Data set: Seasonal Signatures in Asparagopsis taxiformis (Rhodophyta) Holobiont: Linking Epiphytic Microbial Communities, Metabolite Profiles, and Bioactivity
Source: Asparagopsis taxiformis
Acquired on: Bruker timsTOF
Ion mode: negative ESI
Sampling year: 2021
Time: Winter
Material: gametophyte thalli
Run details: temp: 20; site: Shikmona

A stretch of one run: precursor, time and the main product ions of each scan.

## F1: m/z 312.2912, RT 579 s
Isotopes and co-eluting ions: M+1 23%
126.9049 = 100.00

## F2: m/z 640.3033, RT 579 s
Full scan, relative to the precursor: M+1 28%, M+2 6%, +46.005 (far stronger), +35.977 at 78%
161.0976 = 100.00, 309.2850 = 86.13, 295.2611 = 58.35, 312.2911 = 58.35, 125.0241 = 54.15

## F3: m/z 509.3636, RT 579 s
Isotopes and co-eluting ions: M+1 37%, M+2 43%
126.9029 = 100.00, 363.1837 = 98.00

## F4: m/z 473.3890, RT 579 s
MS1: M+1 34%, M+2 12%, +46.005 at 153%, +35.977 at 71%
473.3860 = 100.00, 219.0864 = 15.43

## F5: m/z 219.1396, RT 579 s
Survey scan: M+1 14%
219.1405 = 100.00

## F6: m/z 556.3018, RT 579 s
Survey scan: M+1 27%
187.1030 = 100.00, 394.2695 = 97.56

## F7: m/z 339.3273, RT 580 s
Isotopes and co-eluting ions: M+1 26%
339.3271 = 100.00, 295.2673 = 5.67

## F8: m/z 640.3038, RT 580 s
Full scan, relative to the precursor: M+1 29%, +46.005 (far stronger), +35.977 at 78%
161.0990 = 100.00, 312.2922 = 78.61, 285.0001 = 48.71, 281.2513 = 41.87

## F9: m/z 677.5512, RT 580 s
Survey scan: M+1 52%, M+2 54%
126.9049 = 100.00

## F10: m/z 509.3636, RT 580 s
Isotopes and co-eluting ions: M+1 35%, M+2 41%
126.9059 = 100.00

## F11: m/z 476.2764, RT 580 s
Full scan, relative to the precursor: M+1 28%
474.3888 = 100.00, 459.3549 = 48.24

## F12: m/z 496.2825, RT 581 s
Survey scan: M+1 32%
363.1859 = 100.00, 433.2627 = 52.49, 364.1840 = 51.12, 434.2619 = 47.07, 435.2610 = 43.43
365.1806 = 24.44, 435.2999 = 23.99, 184.0635 = 16.75

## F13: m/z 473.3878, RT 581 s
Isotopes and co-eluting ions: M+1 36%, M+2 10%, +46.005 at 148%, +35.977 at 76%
473.3857 = 100.00, 219.0873 = 42.11, 457.3480 = 27.10, 377.3366 = 17.94, 387.2802 = 16.85

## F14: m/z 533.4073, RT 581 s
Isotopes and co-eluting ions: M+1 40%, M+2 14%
473.3856 = 100.00, 474.3856 = 32.93, 475.3861 = 6.46, 126.9055 = 5.37, 475.3629 = 2.61
219.0866 = 2.56

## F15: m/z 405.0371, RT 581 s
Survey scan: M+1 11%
389.2581 = 100.00

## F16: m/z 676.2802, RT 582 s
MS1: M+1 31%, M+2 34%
126.9048 = 100.00

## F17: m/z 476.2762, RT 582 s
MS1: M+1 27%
475.3915 = 100.00

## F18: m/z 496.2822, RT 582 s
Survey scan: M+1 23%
363.1842 = 100.00, 433.2616 = 81.40, 364.1871 = 45.73, 435.2976 = 36.82, 434.2679 = 26.37
476.2769 = 22.86, 451.3081 = 14.73

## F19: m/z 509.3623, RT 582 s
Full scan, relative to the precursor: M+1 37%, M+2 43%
363.1904 = 100.00

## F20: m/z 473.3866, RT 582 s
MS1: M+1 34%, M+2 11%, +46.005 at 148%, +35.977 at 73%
473.3849 = 100.00, 457.3562 = 15.20, 324.0978 = 12.99, 219.0890 = 11.05

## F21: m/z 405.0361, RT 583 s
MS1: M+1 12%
389.2566 = 100.00

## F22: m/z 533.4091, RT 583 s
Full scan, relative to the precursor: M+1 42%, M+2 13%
473.3844 = 100.00, 474.3886 = 31.15, 475.3868 = 8.11, 126.9056 = 7.37

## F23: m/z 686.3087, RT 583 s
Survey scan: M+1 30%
312.2908 = 100.00, 641.5753 = 52.64, 313.2957 = 37.06, 642.5717 = 24.27, 496.2838 = 22.09
516.2923 = 18.60, 456.2704 = 17.59, 391.0173 = 16.42, 476.2774 = 14.69, 305.0066 = 8.58
517.2869 = 8.14, 126.9058 = 6.98, 497.2822 = 6.25

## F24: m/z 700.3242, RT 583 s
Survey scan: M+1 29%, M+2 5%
312.2910 = 100.00, 641.5732 = 38.84, 313.2948 = 22.99, 516.2888 = 13.10, 476.2761 = 12.70
496.2812 = 12.46, 642.5747 = 11.34, 456.2685 = 8.48, 540.2736 = 5.07, 305.0055 = 4.91
477.2809 = 4.56, 497.2844 = 4.17, 264.9906 = 3.79, 314.2969 = 3.23, 436.2649 = 2.87
517.2917 = 2.75, 560.2781 = 2.38, 426.2786 = 2.26, 216.9878 = 2.09, 284.9962 = 1.73
369.3011 = 1.49, 541.2707 = 1.47, 416.2558 = 1.45, 457.2715 = 1.31, 405.0394 = 1.26
325.0096 = 1.02

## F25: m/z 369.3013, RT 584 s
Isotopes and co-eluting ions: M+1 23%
100.0108 = 100.00

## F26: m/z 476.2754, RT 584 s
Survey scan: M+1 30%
474.3899 = 100.00

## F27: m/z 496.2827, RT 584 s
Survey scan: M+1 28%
363.1862 = 100.00, 433.2610 = 79.39, 434.2679 = 53.61, 364.1886 = 24.18, 435.2665 = 22.22
365.1859 = 17.65, 381.1904 = 13.07, 436.2620 = 12.74, 436.2993 = 12.42

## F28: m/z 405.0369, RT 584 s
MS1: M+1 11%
389.2562 = 100.00, 389.2423 = 81.98

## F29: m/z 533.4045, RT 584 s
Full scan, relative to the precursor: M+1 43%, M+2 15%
473.3850 = 100.00, 474.3875 = 42.63, 126.9039 = 12.51, 475.3812 = 9.24, 219.0856 = 5.44
306.7852 = 2.69, 531.3871 = 2.46, 362.1945 = 2.16

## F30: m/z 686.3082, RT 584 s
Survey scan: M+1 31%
312.2901 = 100.00, 641.5712 = 73.49, 313.2938 = 23.23, 496.2840 = 21.46, 516.2885 = 17.33
476.2708 = 15.80, 642.5721 = 11.55, 456.2698 = 9.31, 325.0057 = 7.43, 581.2859 = 5.66
391.0175 = 5.43, 306.3828 = 5.19, 134.8939 = 4.48
